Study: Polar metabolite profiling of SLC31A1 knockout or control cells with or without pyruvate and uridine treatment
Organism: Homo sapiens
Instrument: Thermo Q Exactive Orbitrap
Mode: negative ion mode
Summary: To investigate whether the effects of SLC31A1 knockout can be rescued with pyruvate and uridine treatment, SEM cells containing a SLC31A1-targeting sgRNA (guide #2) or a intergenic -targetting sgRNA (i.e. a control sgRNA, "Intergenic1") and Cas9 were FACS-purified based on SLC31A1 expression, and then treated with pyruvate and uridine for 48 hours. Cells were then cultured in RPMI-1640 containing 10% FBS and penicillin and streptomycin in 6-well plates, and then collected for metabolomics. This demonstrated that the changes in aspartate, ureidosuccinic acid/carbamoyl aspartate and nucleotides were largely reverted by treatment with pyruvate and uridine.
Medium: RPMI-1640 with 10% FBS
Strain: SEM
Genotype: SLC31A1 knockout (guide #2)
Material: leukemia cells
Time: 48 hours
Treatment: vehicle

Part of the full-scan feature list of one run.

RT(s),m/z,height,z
109,422.905,8.0e4,-
109,154.996,1.7e5,-
109,226.009,1.4e5,-
109,378.806,1.2e5,-
109,422.760,1.1e5,-
109,834.532,8.7e4,-
109,226.034,8.2e4,-
109,278.983,7.9e4,-
110,378.942,1.3e5,-
111,456.972,4.2e5,1
111,423.035,1.8e5,-
111,122.991,1.5e5,-
111,251.483,1.0e5,-
111,142.999,1.0e5,-
112,639.901,1.3e5,-
112,350.014,2.4e5,-
112,349.978,2.3e5,-
112,806.560,9.9e4,-
112,233.155,8.7e4,-
112,379.209,8.5e4,-
112,223.134,8.2e4,-
112,289.024,8.1e4,-
113,336.013,1.7e5,-
113,378.819,9.7e4,-
114,350.985,2.2e5,-
114,458.971,1.8e5,-
115,352.981,1.7e5,-
115,153.992,1.3e5,-
115,332.975,1.2e5,-
115,276.070,1.2e5,-
115,130.051,1.1e5,-
115,211.134,1.0e5,-
116,503.972,1.7e5,-
116,383.008,1.1e5,-
116,551.959,1.1e5,-
117,135.030,5.9e5,-
117,393.022,2.1e5,-
117,185.155,1.4e5,-
117,354.962,1.2e5,-
117,154.003,1.1e5,-
117,860.615,1.0e5,-
117,171.066,9.5e4,-
117,776.565,8.9e4,-
117,126.020,8.6e4,-
117,182.028,8.4e4,-
117,269.212,7.9e4,-
117,135.971,7.8e4,-
119,318.968,8.5e4,-
120,171.139,6.0e5,-
120,334.095,1.9e5,-
120,498.289,1.6e5,1
120,140.018,1.5e5,-
120,874.622,8.7e4,-
120,249.150,8.2e4,-
120,376.973,7.7e4,-
121,138.002,6.5e5,-
121,123.015,2.5e5,-
121,165.041,2.4e5,-
121,108.004,1.2e5,-
121,316.040,1.1e5,-
121,177.092,1.0e5,-
123,192.049,1.4e6,1
123,232.044,3.8e5,-
123,770.060,3.6e5,1
123,289.102,3.0e5,1
123,212.012,3.0e5,-
123,323.035,2.0e5,-
123,124.023,1.4e5,-
123,112.988,1.2e5,-
123,165.979,9.9e4,-
123,167.038,8.0e4,-
124,333.092,9.9e5,-
124,279.045,5.0e5,1
124,378.023,2.4e5,-
124,378.942,8.3e4,-
124,143.108,1.0e6,-
124,209.009,3.9e5,-
124,254.052,1.4e5,-
124,273.066,8.0e4,-
124,288.045,7.6e4,-
125,457.054,4.4e5,-
125,197.996,2.6e5,-
125,393.982,1.5e5,-
125,151.010,1.5e5,-
125,745.561,1.2e5,-
125,221.082,8.7e4,-
127,272.063,3.8e5,-
127,295.898,2.0e5,-
127,243.180,1.7e5,-
127,112.988,1.6e5,-
127,226.181,1.5e5,-
127,272.050,1.3e5,-
127,284.050,1.3e5,-
127,806.597,1.1e5,-
127,458.058,9.9e4,-
127,163.077,9.9e4,-
127,366.064,9.0e4,-
127,168.984,8.9e4,-
127,152.018,8.8e4,-
128,268.073,3.1e5,1
128,744.558,3.1e5,-
128,448.307,1.3e5,-
128,482.254,1.2e5,-
128,413.064,1.1e5,-
128,318.985,8.8e4,-
128,154.996,8.5e4,-
130,242.176,1.2e6,-
130,182.038,1.3e5,-
130,257.981,1.2e5,-
130,185.987,1.1e5,-
130,151.001,1.0e5,-
130,154.005,9.8e4,-
130,850.615,9.2e4,-
130,168.013,9.1e4,-
130,134.047,8.0e4,-
131,570.041,3.3e5,1
131,365.991,1.2e5,-
131,129.092,8.9e5,-
131,848.609,6.2e5,-
131,148.988,2.4e5,-
131,207.012,2.4e5,-
131,228.161,1.8e5,-
131,180.996,1.4e5,-
131,285.995,1.2e5,-
131,561.970,1.2e5,-
131,178.982,1.2e5,-
131,255.060,9.2e4,-
133,527.034,9.7e4,-
133,125.988,1.3e6,1
133,171.103,2.6e5,-
133,166.015,1.1e5,-
133,130.017,1.0e5,-
133,623.983,9.5e4,-
133,362.046,9.3e4,-
133,237.006,8.9e4,-
134,503.981,4.2e5,1
134,199.976,1.6e6,1
134,126.996,1.1e6,-
134,121.041,6.7e5,-
134,141.983,5.0e5,-
134,277.029,4.8e5,1
134,182.046,4.4e5,-
134,197.013,4.1e5,-
134,192.013,3.8e5,-
134,178.984,3.1e5,-
134,279.992,2.1e5,-
134,112.988,1.5e5,-
134,123.010,1.4e5,-
134,143.980,1.4e5,-
134,199.010,1.1e5,-
134,176.028,8.0e4,-
136,236.002,6.4e5,-
136,637.970,1.1e5,1
136,128.993,4.3e5,-
136,518.051,2.0e5,1
136,515.981,1.8e5,1
136,320.089,1.8e5,1
136,149.072,1.7e5,-
136,153.023,1.4e5,-
137,661.058,1.1e6,1
137,476.114,2.1e5,1
137,259.034,1.7e5,-
137,312.996,1.5e5,-
137,177.031,1.6e6,-
137,115.076,9.6e5,-
137,136.054,7.3e5,-
137,150.043,2.1e5,-
137,206.004,1.8e5,-
137,157.087,1.5e5,-
137,183.103,1.1e5,-
137,334.050,1.1e5,-
137,176.035,1.0e5,-
137,196.007,8.5e4,-
137,491.106,8.3e4,-
139,475.111,8.7e5,-
139,107.061,5.5e5,-
139,133.041,4.8e5,-
139,462.044,4.4e5,-
139,137.024,3.0e5,-
139,93.035,2.5e5,-
139,117.046,1.7e5,-
139,663.057,1.6e5,1
139,173.118,1.5e5,-
139,267.099,1.1e5,-
140,497.093,1.8e5,1
140,167.046,2.0e5,-
142,463.039,1.1e5,1
142,381.981,1.4e6,1
142,182.987,6.1e5,-
142,148.988,3.5e5,-
142,385.035,2.4e5,-
142,413.942,2.1e5,-
142,381.012,2.1e5,-
142,751.553,1.6e5,-
142,584.110,1.5e5,-
142,229.024,1.2e5,-
142,477.036,1.1e5,-
142,237.059,8.3e4,-
143,380.056,3.4e5,1
143,134.007,3.1e5,-
143,123.010,1.8e5,-
143,149.002,1.6e5,-
143,148.946,1.5e5,-
143,870.593,1.4e5,-
143,392.056,1.3e5,-
143,605.971,1.0e5,-
143,131.071,8.1e4,-
145,151.001,1.7e5,-
145,396.034,1.2e5,-
145,94.030,1.0e5,-
145,146.025,9.0e4,-
146,147.057,9.8e5,-
146,192.067,2.0e5,-
146,135.100,1.5e5,-
146,112.040,1.1e5,-
146,179.058,1.0e5,-
146,249.023,1.0e5,-
146,121.998,9.8e4,-
146,149.044,9.4e4,-
146,151.010,7.9e4,-
148,178.984,5.0e5,-
148,148.988,3.9e5,-
148,135.051,3.9e5,-
148,123.010,1.8e5,-
148,140.035,1.4e5,-
148,223.980,1.2e5,-
148,210.023,1.2e5,-
148,224.986,1.2e5,-
148,112.987,1.1e5,-
148,105.046,8.6e4,-
148,547.077,8.4e4,-
148,171.066,8.2e4,-
149,126.012,6.8e5,-
149,178.928,1.7e5,-
149,173.018,1.1e5,-
149,147.066,1.1e5,-
149,196.007,1.0e5,-
149,116.035,8.3e4,-
151,261.937,7.0e5,-
151,122.995,6.4e5,-
151,310.003,3.0e5,1
151,148.946,1.7e5,-
151,150.998,1.4e5,-
151,130.017,1.3e5,-
151,419.003,1.1e5,-
151,134.048,9.4e4,-
151,185.112,9.4e4,-
151,119.061,9.4e4,-
151,260.050,9.2e4,-
151,126.905,8.1e4,-
152,163.051,5.1e5,-
152,128.009,2.4e5,-
152,219.078,2.0e5,-
152,139.051,9.0e4,-
154,83.014,8.7e5,-
154,193.062,4.0e5,-
154,148.988,3.8e5,-
154,483.023,2.0e5,1
154,136.040,1.4e5,-
154,178.034,1.4e5,-
154,204.051,1.0e5,-
155,135.051,3.2e5,-
155,151.001,2.0e5,-
155,247.072,1.9e5,-
155,192.998,1.2e5,-
155,143.071,1.1e5,-
155,290.061,1.1e5,-
155,588.051,1.0e5,-
155,262.940,9.3e4,-
155,384.963,8.6e4,-
157,121.983,3.0e5,-
157,407.002,2.9e5,-
157,135.052,2.0e5,-
157,135.002,1.9e5,-
157,179.003,1.7e5,-
157,115.040,1.7e5,-
157,149.002,1.3e5,-
157,111.020,1.2e5,-
157,211.025,9.2e4,-
157,173.009,8.6e4,-
157,225.040,8.5e4,-
157,185.969,8.1e4,-
158,397.947,5.6e5,-
158,133.994,3.9e5,-
158,179.989,3.2e5,-
158,179.055,2.6e5,-
158,166.015,1.2e5,-
158,297.025,1.1e5,-
158,122.033,9.0e4,-
158,116.014,8.9e4,-
158,212.056,8.6e4,-
158,147.986,8.3e4,-
158,165.031,8.1e4,-
158,399.057,8.0e4,-
158,178.051,7.8e4,-
158,137.998,7.8e4,-
160,563.020,2.0e5,-
160,144.030,4.3e5,-
160,98.949,2.7e5,-
160,84.009,2.2e5,-
160,366.058,1.4e5,-
160,277.083,1.1e5,-
160,364.990,1.0e5,-
160,577.090,8.5e4,-
160,309.019,8.0e4,-
161,448.967,9.1e5,-
161,533.992,5.4e5,1
161,137.036,4.2e5,-
161,179.992,3.6e5,-
161,353.049,3.4e5,1
161,211.073,3.0e5,-
161,522.082,1.7e5,1
161,96.977,1.6e5,-
161,265.029,1.6e5,-
161,102.002,1.4e5,-
161,106.996,1.3e5,-
161,100.946,1.1e5,-
161,272.050,1.1e5,-
161,552.093,1.0e5,-
161,132.012,9.4e4,-
161,469.956,8.2e4,-
161,429.023,7.6e4,-
163,100.040,1.2e6,-
163,339.030,6.1e5,1
163,101.061,4.4e5,-
163,181.062,3.4e5,-
163,548.060,1.7e5,1
163,163.985,1.0e5,-
163,185.082,9.2e4,-
163,251.013,9.0e4,-
164,124.994,3.0e5,-
164,151.040,1.1e5,-
164,121.004,1.1e5,-
164,129.031,1.1e5,-
164,119.025,1.0e5,-
164,125.007,9.0e4,-
164,197.996,8.3e4,-
166,87.009,6.0e5,-
166,415.007,1.5e5,-
166,135.014,1.2e5,-
166,135.945,1.1e5,-
166,750.551,9.4e4,-
166,108.004,9.0e4,-
166,399.943,8.1e4,-
166,196.007,7.9e4,-
167,116.035,4.3e5,-
167,179.046,3.4e5,-
167,190.054,3.2e5,-
167,148.988,3.1e5,-
167,468.953,2.5e5,-
167,141.019,1.1e5,-
167,212.002,1.0e5,-
169,121.029,9.8e5,-
169,253.047,3.7e5,-
169,98.025,3.1e5,-
169,135.051,2.0e5,-
169,198.041,1.3e5,-
169,142.999,1.2e5,-
169,173.018,1.1e5,-
169,106.996,1.0e5,-
169,101.044,1.0e5,-
169,191.046,9.6e4,-
169,383.976,8.0e4,-
170,113.024,5.8e5,-
170,99.009,3.9e5,-
170,153.992,1.4e5,-
170,112.040,9.0e4,-
172,366.971,7.3e5,-
172,490.881,6.9e5,-
172,209.057,6.1e5,-
172,257.050,2.2e5,-
172,492.877,1.8e5,-
172,130.931,1.6e5,-
172,213.982,1.1e5,-
172,194.006,1.0e5,-
172,89.027,9.4e4,-
172,219.041,9.2e4,-
172,176.028,8.8e4,-
172,131.035,8.7e4,-
173,178.984,4.4e5,-
173,166.015,1.3e5,-
173,180.999,1.2e5,-
173,121.998,1.2e5,-
173,223.980,1.0e5,-
173,480.891,8.3e4,-
173,117.056,8.1e4,-
175,179.056,2.5e5,-
175,166.054,2.2e5,-
175,149.042,1.8e5,-
175,491.884,1.4e5,-
175,287.041,1.3e5,-
175,293.078,8.9e4,-
175,337.980,8.5e4,-
176,378.988,5.7e5,-
176,383.966,2.8e5,-
176,274.057,1.2e5,-
176,148.989,3.1e5,-
176,166.985,2.5e5,-
176,442.932,1.7e5,-
176,182.046,1.2e5,-
